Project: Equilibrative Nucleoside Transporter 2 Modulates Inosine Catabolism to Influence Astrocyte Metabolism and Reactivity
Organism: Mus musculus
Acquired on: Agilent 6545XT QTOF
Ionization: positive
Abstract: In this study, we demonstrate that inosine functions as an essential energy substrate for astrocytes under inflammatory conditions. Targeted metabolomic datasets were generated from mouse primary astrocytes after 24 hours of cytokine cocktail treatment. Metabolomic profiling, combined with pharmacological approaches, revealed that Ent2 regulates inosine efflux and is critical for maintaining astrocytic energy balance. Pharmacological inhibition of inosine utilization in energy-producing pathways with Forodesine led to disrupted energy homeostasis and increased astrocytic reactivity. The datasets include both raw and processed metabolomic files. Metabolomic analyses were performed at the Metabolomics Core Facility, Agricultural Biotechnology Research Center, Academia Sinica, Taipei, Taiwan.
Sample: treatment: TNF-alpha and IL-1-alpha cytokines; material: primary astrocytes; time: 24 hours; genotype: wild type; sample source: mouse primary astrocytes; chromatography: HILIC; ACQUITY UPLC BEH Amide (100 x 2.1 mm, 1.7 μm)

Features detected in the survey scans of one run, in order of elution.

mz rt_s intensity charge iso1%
981.654 201 4.5e2 - -
813.723 201 3.3e2 - -
962.188 201 2.7e2 - -
1062.658 202 6.5e2 - -
911.700 202 3.6e2 - -
1010.675 202 4.2e2 1 72
631.823 202 3.9e2 - -
1258.610 202 3.6e2 - -
727.800 203 5.6e2 - -
434.867 203 4.5e2 - -
1108.653 203 3.1e2 - -
1256.615 203 5.6e2 - -
1254.617 203 4.6e2 - -
139.941 203 3.6e2 - -
826.773 204 1.1e3 - -
728.797 204 9.1e2 - -
238.913 204 8.2e2 - -
1452.570 204 3.4e2 - -
1138.672 204 3.1e2 - -
1354.592 204 3.3e2 - -
1022.726 205 7.3e2 - -
632.818 205 3.2e2 - -
531.848 206 1.3e3 - -
335.895 206 9.3e2 - -
1116.705 206 1.3e3 1 49
1186.659 207 2.4e2 - -
1167.692 208 4.2e2 - -
1217.680 209 3.5e2 - -
1187.661 210 2.6e2 - -
1214.682 210 7.4e2 1 54
1021.729 210 5.0e2 - -
1120.702 210 5.0e2 - -
1019.730 211 7.2e2 - -
1314.656 211 3.5e2 - -
1218.678 212 3.2e2 - -
1216.681 213 7.5e2 - -
1166.691 213 3.9e2 - -
1412.633 217 3.3e2 - -
140.937 217 2.7e2 - -
1119.704 220 4.2e2 - -
1102.731 225 4.5e2 - -
614.845 225 3.1e2 - -
904.779 225 1.1e3 - -
906.777 225 7.9e2 - -
1002.755 226 8.8e2 - -
1100.732 226 3.9e2 - -
1198.707 226 2.9e2 - -
1004.754 226 5.8e2 - -
710.824 227 9.6e2 - -
888.804 227 7.5e2 - -
596.874 227 1.4e3 - -
498.897 227 1.4e3 - -
792.827 227 8.2e2 - -
694.851 227 8.1e2 - -
302.944 228 1.4e3 - -
160.900 228 9.0e2 - -
1038.971 229 8.7e2 - -
1120.972 229 6.6e2 - -
1202.975 229 4.4e2 - -
989.980 229 3.1e2 - -
1015.009 230 2.8e2 - -
1089.025 231 1.3e3 1 34
1171.027 231 1.0e3 - -
974.007 231 4.0e2 - -
981.994 231 3.8e2 - -
1253.029 231 3.2e2 - -
1194.988 231 3.1e2 - -
1022.996 231 1.4e3 - -
1187.000 231 7.4e2 - -
1030.983 231 4.3e2 - -
784.975 232 1.3e3 - -
948.980 232 1.2e3 - -
1104.999 232 1.1e3 1 29
866.978 232 1.0e3 - -
620.970 232 1.4e3 - -
898.925 232 1.1e3 - -
964.955 232 1.1e3 - -
972.940 232 1.0e3 - -
882.951 232 9.9e2 - -
890.938 232 9.5e2 - -
374.962 232 6.0e2 - -
734.920 233 1.4e3 - -
808.935 233 1.3e3 - -
742.907 233 1.1e3 - -
816.923 233 1.0e3 - -
832.896 233 7.9e2 - -
824.910 233 7.8e2 - -
906.911 233 7.2e2 - -
840.884 233 6.4e2 - -
922.885 233 5.5e2 - -
482.924 233 4.7e2 - -
728.932 233 3.3e2 - -
652.917 233 1.4e3 - -
750.894 233 1.2e3 - -
578.902 233 1.1e3 - -
398.923 233 1.1e3 - -
660.903 233 9.9e2 - -
668.891 233 9.5e2 - -
390.936 233 8.6e2 - -
220.941 233 7.5e2 - -
